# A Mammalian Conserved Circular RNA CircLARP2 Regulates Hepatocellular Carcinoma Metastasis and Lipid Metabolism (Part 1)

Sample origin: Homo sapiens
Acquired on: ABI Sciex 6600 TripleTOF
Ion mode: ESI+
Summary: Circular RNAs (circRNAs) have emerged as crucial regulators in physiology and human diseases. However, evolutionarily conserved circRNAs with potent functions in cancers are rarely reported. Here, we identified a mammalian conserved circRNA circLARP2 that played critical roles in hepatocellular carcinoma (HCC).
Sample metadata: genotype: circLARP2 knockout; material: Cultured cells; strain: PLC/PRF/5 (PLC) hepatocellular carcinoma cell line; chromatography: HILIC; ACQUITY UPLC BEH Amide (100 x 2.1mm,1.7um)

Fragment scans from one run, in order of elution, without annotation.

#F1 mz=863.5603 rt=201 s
339.288 74
427.299 37
581.305 74
601.525 37
603.481 73
603.540 999
627.517 37
678.513 37
678.557 37
863.564 74

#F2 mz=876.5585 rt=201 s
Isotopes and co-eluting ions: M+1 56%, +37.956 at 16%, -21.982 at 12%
223.981 123
313.278 123
527.560 123
553.079 123
555.053 123
555.567 123
599.514 999
603.512 123
603.540 123
603.578 123
616.495 123
616.534 123
691.488 123
876.554 368

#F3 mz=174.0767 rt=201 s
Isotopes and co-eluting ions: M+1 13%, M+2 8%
69.064 26
86.006 26
86.092 51
93.038 26
105.031 26
106.031 26
120.058 254
130.035 77
130.057 26
130.070 26
132.050 51
147.068 102
157.050 102
159.046 51
159.057 77
172.062 26
174.073 999

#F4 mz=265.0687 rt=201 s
44.049 25
56.046 25
59.001 50
59.048 25
61.007 75
68.047 25
69.069 25
70.029 25
70.997 25
72.046 25
74.058 50
80.044 25
82.020 50
82.029 124
82.035 50
82.058 25
84.040 50
85.007 25
114.033 100
114.048 75
116.013 75
119.037 50
136.059 999
148.060 50
162.062 50
177.059 75
178.071 50
217.078 50

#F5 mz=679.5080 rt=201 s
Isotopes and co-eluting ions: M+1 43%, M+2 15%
71.044 17
95.085 17
125.132 17
184.070 17
247.235 17
265.250 33
603.536 999
661.451 17
661.484 66
661.552 17
677.368 17

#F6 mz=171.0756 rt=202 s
43.030 999
68.021 999
85.039 999
111.025 999
111.041 999
111.073 999

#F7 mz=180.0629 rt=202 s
97.031 999
105.030 999
110.094 999
111.028 999
111.090 999

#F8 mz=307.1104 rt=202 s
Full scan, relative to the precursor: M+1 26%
69.045 101
89.016 101
91.051 201
91.058 101
114.033 101
120.076 101
126.044 201
133.026 101
143.056 201
143.066 201
160.042 201
189.068 999
243.092 101
289.088 101

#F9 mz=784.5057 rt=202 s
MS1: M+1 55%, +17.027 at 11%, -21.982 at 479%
184.070 666
207.994 333
502.260 333
589.483 666
589.524 999
599.477 666

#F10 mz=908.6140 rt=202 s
603.488 126
603.533 999
631.530 126
873.458 377
873.479 126
908.616 126

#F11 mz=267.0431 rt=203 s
98.984 500
134.057 250
136.051 250
137.049 500
164.016 999
164.025 500

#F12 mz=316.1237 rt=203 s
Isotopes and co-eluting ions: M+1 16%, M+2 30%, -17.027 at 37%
84.041 500
135.035 500
216.092 999
241.098 500
255.101 500
280.259 500
299.065 500
299.101 500
316.120 500

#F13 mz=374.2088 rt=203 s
86.097 333
196.149 333
196.163 333
196.175 666
201.120 333
237.115 333
237.134 999
254.139 333
254.159 333

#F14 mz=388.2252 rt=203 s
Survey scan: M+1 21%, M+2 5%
67.051 29
76.035 29
81.072 57
83.085 29
84.080 29
95.092 57
97.012 115
113.041 57
116.016 57
151.057 57
175.144 57
179.043 115
193.154 57
210.188 999
227.209 57
233.135 57
240.187 57
251.144 192
251.168 85
268.178 543
280.163 57
285.212 248
285.233 85
296.163 57
296.185 57
343.200 57
354.160 86
371.211 57

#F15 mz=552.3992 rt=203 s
71.037 219
86.096 109
88.068 219
104.104 109
177.033 219
177.050 219
179.028 109
179.040 109
181.044 109
230.043 109
234.046 109
240.093 109
258.103 219
258.115 109
283.054 109
285.039 109
285.060 219
286.041 109
287.042 109
336.034 219
338.036 328
340.049 219
391.049 219
393.044 219
446.038 219
499.056 328
534.367 219
552.395 999

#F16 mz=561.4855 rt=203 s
71.085 333
81.065 333
83.085 999
95.078 333
97.098 333
111.118 666
121.103 333
135.118 666
135.123 333
139.100 333
251.244 333

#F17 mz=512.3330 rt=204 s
60.079 46
86.093 46
104.107 671
124.998 46
184.072 999
258.101 46
494.293 139
494.333 232
510.758 46
512.328 691

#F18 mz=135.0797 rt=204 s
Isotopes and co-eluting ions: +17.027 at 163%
118.038 999

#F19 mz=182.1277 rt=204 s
91.051 999
95.044 500
119.035 500
123.039 999

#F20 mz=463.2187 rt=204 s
73.046 500
243.074 500
244.094 999
253.188 500
289.215 999
379.142 500
379.175 500

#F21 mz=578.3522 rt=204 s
67.051 500
69.068 500
71.083 999
81.073 999
82.070 999
83.084 999
85.095 500
95.081 999
96.084 500
97.095 500
121.095 500
123.108 500
135.105 500
137.130 500
149.126 500
149.141 500
184.067 500
184.082 500
238.216 500
239.238 999
240.228 500
240.248 500
248.241 500
265.252 999
265.266 999
266.260 500
560.177 500
578.359 500

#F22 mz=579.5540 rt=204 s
69.070 500
71.086 500
81.068 999
83.082 500
84.088 500
95.089 500
96.083 500
97.099 500
109.098 999
111.118 500
139.135 500
177.041 500
239.227 999
240.237 500
265.248 500
265.262 500
284.048 500
295.245 500
337.259 500

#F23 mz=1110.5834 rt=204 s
579.512 999
579.542 999
579.569 999
790.550 999
818.055 999

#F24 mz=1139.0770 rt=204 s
1139.269 333
1139.312 666
1139.364 999

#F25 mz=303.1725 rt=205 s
95.085 333
130.056 333
142.027 333
144.059 333
159.092 333
163.114 333
171.121 333
182.159 666
188.061 333
240.139 999

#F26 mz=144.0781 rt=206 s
58.066 999
84.041 999
115.045 999

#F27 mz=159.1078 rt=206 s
76.923 333
81.046 333
82.051 666
83.068 333
89.034 333
95.058 666
111.056 666
115.051 666
116.048 333
117.054 999
130.059 666
130.067 333
132.078 666
142.059 333

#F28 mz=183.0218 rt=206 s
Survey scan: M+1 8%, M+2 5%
43.019 599
83.981 200
98.979 799
105.031 200
111.985 599
153.992 999

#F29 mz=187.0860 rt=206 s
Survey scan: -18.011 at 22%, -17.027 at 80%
81.044 999
84.046 999
84.078 999
86.056 999
170.051 999
170.062 999

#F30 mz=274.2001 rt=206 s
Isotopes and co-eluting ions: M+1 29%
60.075 54
85.026 999
95.078 54
106.063 54
153.996 108

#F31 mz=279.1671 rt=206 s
86.096 598
93.031 120
100.044 120
120.079 120
132.063 120
146.051 120
149.019 999
159.096 120
160.097 120
166.080 120
188.065 120
190.065 120
201.041 239
201.053 120

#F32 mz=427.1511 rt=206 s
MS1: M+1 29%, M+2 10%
70.061 333
114.028 333
132.065 666
160.038 999
176.059 333
184.057 333
185.073 333
217.054 999
217.077 333
220.045 999
250.091 333
250.111 999
250.125 666
310.751 333
317.078 333
335.103 999
335.118 333

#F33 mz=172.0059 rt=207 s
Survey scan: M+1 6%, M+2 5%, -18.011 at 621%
43.019 400
56.980 200
83.989 200
85.039 400
85.045 200
111.988 999
145.070 200
153.990 200

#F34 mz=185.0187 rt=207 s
57.065 250
72.080 250
79.050 250
81.072 250
97.078 999
98.979 250
123.111 250
125.003 250

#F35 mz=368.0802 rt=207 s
261.101 999

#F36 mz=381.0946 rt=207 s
96.916 999
146.077 999
203.078 999
276.097 999

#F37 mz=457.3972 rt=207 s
116.069 500
158.077 500
457.400 999

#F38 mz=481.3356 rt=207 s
184.080 999

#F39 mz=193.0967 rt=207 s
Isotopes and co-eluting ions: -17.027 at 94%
91.046 500
119.034 500
147.070 999
148.026 500
150.042 500
150.061 500

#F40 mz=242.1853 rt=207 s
84.043 500
95.056 500
153.008 500
198.164 999

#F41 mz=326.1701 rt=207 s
220.064 999

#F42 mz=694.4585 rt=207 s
184.076 666
694.459 999

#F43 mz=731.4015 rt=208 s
184.070 999
694.467 333

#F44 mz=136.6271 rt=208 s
53.012 23
55.030 220
65.012 46
65.018 23
67.033 153
82.043 354
83.023 23
83.031 46
83.077 23
92.027 175
93.014 46
94.041 522
110.036 999
119.037 886
120.019 69
120.040 46

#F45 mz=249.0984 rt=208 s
55.051 333
69.068 333
83.041 333
101.054 333
111.042 666
133.091 333
134.081 333
137.051 333
147.055 333
147.065 666
158.085 333
159.096 999
171.062 333

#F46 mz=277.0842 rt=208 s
114.033 400
130.064 400
130.072 200
132.076 599
142.027 200
142.049 200
144.085 599
146.055 400
157.085 200
159.098 799
159.103 599
160.079 200
170.053 400
187.085 200
188.073 999
195.078 200
231.110 200

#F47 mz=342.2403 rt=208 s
70.063 500
73.032 999
74.095 500
86.095 999
229.161 999

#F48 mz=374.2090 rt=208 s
137.040 999
196.161 500
254.157 500
374.214 500

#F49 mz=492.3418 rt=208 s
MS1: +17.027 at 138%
198.869 500
320.324 999
338.349 999
474.323 999

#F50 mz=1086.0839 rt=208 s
577.507 999
577.551 500
796.412 500

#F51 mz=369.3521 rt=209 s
369.075 999
